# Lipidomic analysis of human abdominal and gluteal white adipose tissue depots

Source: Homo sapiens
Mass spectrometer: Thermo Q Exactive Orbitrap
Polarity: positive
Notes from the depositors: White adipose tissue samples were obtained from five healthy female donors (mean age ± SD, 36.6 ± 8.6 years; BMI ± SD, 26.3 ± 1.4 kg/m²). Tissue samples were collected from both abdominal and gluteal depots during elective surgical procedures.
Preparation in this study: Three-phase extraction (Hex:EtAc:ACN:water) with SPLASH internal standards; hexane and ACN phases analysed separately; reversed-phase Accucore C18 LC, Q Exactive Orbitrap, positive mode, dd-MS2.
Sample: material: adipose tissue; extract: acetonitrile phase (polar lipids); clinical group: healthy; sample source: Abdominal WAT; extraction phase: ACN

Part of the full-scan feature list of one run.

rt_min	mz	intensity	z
10.29	430.244	1.1e5	-
10.29	351.100	1.0e5	-
10.34	770.512	5.6e5	1
10.34	760.488	4.1e5	-
10.34	784.645	2.7e5	1
10.34	767.081	2.7e5	-
10.34	785.664	2.3e5	-
10.34	882.559	2.1e5	-
10.34	900.569	1.3e5	-
10.34	892.547	1.3e5	-
10.38	791.081	6.2e5	-
10.38	860.573	5.3e5	1
10.38	911.572	4.1e5	1
10.38	531.487	3.6e5	-
10.38	798.066	2.4e5	-
10.38	895.548	1.5e5	-
10.38	314.147	1.2e5	-
10.38	530.406	1.1e5	-
10.38	275.258	1.0e5	-
10.43	776.099	5.0e5	-
10.43	782.078	4.5e5	-
10.43	862.556	4.4e5	1
10.43	751.603	3.0e5	-
10.43	527.436	1.2e5	-
10.43	417.302	1.0e5	-
10.43	336.129	9.0e4	-
10.47	566.890	1.7e5	-
10.47	924.531	1.5e5	-
10.47	368.883	1.4e5	-
10.47	531.442	1.4e5	-
10.47	956.760	1.1e5	-
10.52	473.400	5.5e5	-
10.52	521.382	5.3e5	1
10.52	818.568	4.3e5	1
10.52	822.599	2.4e5	-
10.52	358.201	2.0e5	-
10.52	425.411	1.7e5	-
10.52	408.230	1.2e5	-
10.52	634.878	1.2e5	-
10.52	294.241	9.9e4	-
10.56	518.458	6.1e5	1
10.56	546.487	3.5e5	-
10.56	498.902	2.9e5	-
10.56	736.531	2.3e5	1
10.56	379.917	1.4e5	-
10.56	511.356	1.4e5	-
10.56	294.939	1.4e5	-
10.56	299.111	1.3e5	-
10.56	343.132	9.7e4	-
10.61	780.632	5.2e5	1
10.61	430.915	4.9e5	-
10.61	739.575	4.5e5	-
10.61	335.126	3.3e5	-
10.61	533.456	2.3e5	-
10.61	425.215	1.4e5	-
10.61	352.246	1.4e5	-
10.61	392.265	1.4e5	-
10.61	488.873	1.3e5	-
10.61	277.129	1.3e5	-
10.61	884.575	1.3e5	-
10.61	259.133	1.2e5	-
10.61	425.135	1.1e5	-
10.61	515.892	1.1e5	-
10.61	644.496	9.4e4	-
10.61	255.232	9.2e4	-
10.61	377.327	9.1e4	-
10.61	637.971	8.0e4	-
10.65	768.649	1.4e5	-
10.69	561.450	5.1e5	1
10.69	858.560	3.8e5	1
10.69	742.630	3.7e5	-
10.69	862.493	2.7e5	-
10.69	900.533	1.9e5	-
10.69	762.545	1.8e5	-
10.69	714.540	1.6e5	-
10.69	571.430	1.5e5	-
10.69	453.326	1.4e5	-
10.69	537.356	1.2e5	-
10.69	336.311	1.1e5	-
10.69	656.584	1.0e5	-
10.69	552.197	8.2e4	-
10.74	600.521	5.4e5	1
10.74	593.419	4.9e5	1
10.74	343.296	3.4e5	-
10.74	741.562	3.2e5	-
10.74	706.496	2.2e5	-
10.74	535.434	2.2e5	-
10.74	383.316	1.9e5	-
10.74	563.467	1.6e5	-
10.74	576.497	1.5e5	-
10.74	556.495	1.5e5	-
10.74	638.610	1.3e5	-
10.74	528.500	1.2e5	-
10.74	714.469	1.2e5	-
10.74	511.473	1.1e5	-
10.74	615.957	9.7e4	-
10.74	339.290	9.5e4	-
10.74	269.248	7.6e4	-
10.78	731.493	6.0e5	-
10.78	605.551	5.3e5	-
10.78	836.481	4.9e5	1
10.78	668.620	4.0e5	-
10.78	607.393	3.7e5	-
10.78	897.626	3.0e5	-
10.78	704.523	2.7e5	1
10.78	583.511	2.3e5	-
10.78	904.467	2.1e5	-
10.78	853.467	1.6e5	-
10.78	950.802	1.4e5	-
10.78	850.539	1.3e5	-
10.78	268.212	1.1e5	-
10.78	640.393	8.5e4	-
10.83	856.584	5.6e5	1
10.83	856.506	4.8e5	1
10.83	802.574	3.8e5	1
10.83	924.495	2.2e5	-
10.83	1075.714	1.8e5	-
10.83	806.606	1.8e5	-
10.83	1045.653	1.4e5	-
10.83	300.202	1.3e5	-
10.83	914.460	1.1e5	-
10.83	328.248	9.9e4	-
10.87	547.473	2.1e5	-
10.87	304.155	1.1e5	-
10.87	309.206	9.3e4	-
10.92	566.890	1.7e5	-
10.96	587.466	6.0e5	1
10.96	582.511	3.6e5	-
10.96	522.385	1.5e5	-
10.96	682.365	1.3e5	-
10.96	469.330	1.3e5	-
10.96	351.100	9.0e4	-
11.01	770.511	5.1e5	1
11.01	608.526	2.9e5	1
11.01	749.399	1.1e5	-
11.05	838.626	6.1e5	-
11.05	812.480	4.8e5	1
11.05	725.559	4.8e5	-
11.05	880.467	2.6e5	-
11.05	787.068	2.3e5	-
11.05	835.561	2.1e5	-
11.05	862.630	1.4e5	-
11.05	363.228	1.2e5	-
11.05	328.082	1.1e5	-
11.05	593.945	9.7e4	-
11.10	786.525	6.1e5	-
11.10	779.577	4.3e5	-
11.10	730.539	3.3e5	1
11.10	878.580	2.8e5	-
11.10	788.078	1.9e5	-
11.10	955.759	1.7e5	-
11.14	550.218	4.1e5	1
11.14	774.564	3.4e5	2
11.14	782.060	2.5e5	-
11.14	598.505	2.1e5	-
11.14	341.306	1.9e5	-
11.14	774.065	1.8e5	-
11.14	655.337	1.5e5	-
11.14	255.232	1.2e5	-
11.18	773.079	5.6e5	-
11.18	1162.360	4.6e5	2
11.18	820.581	4.3e5	2
11.18	1175.868	3.8e5	2
11.18	634.541	3.8e5	1
11.18	902.519	3.6e5	1
11.18	880.537	3.6e5	-
11.18	986.529	3.0e5	1
11.18	883.519	2.9e5	-
11.18	908.515	2.6e5	-
11.18	935.530	1.9e5	-
11.18	1054.519	1.9e5	-
11.18	293.197	1.6e5	-
11.18	439.315	1.3e5	-
11.18	719.609	1.1e5	-
11.18	388.255	9.5e4	-
11.23	783.636	6.0e5	1
11.23	759.073	5.5e5	-
11.23	734.640	4.2e5	-
11.23	704.557	3.6e5	1
11.23	892.528	2.9e5	-
11.23	804.059	1.9e5	-
11.23	1003.520	1.1e5	-
11.23	252.189	1.1e5	-
11.27	753.563	5.3e5	-
11.27	858.600	4.9e5	1
11.27	795.069	3.6e5	-
11.27	917.562	2.5e5	-
11.27	757.056	1.7e5	-
11.27	546.456	1.7e5	-
11.27	656.548	1.1e5	-
11.32	810.662	4.7e5	-
11.32	768.080	3.5e5	-
11.32	759.608	2.2e5	-
11.32	814.510	1.3e5	-
11.32	376.307	1.1e5	-
11.41	821.581	4.1e5	1
11.41	788.515	2.7e5	-
11.41	268.212	8.7e4	-
11.45	736.529	3.1e5	1
11.45	830.493	2.5e5	-
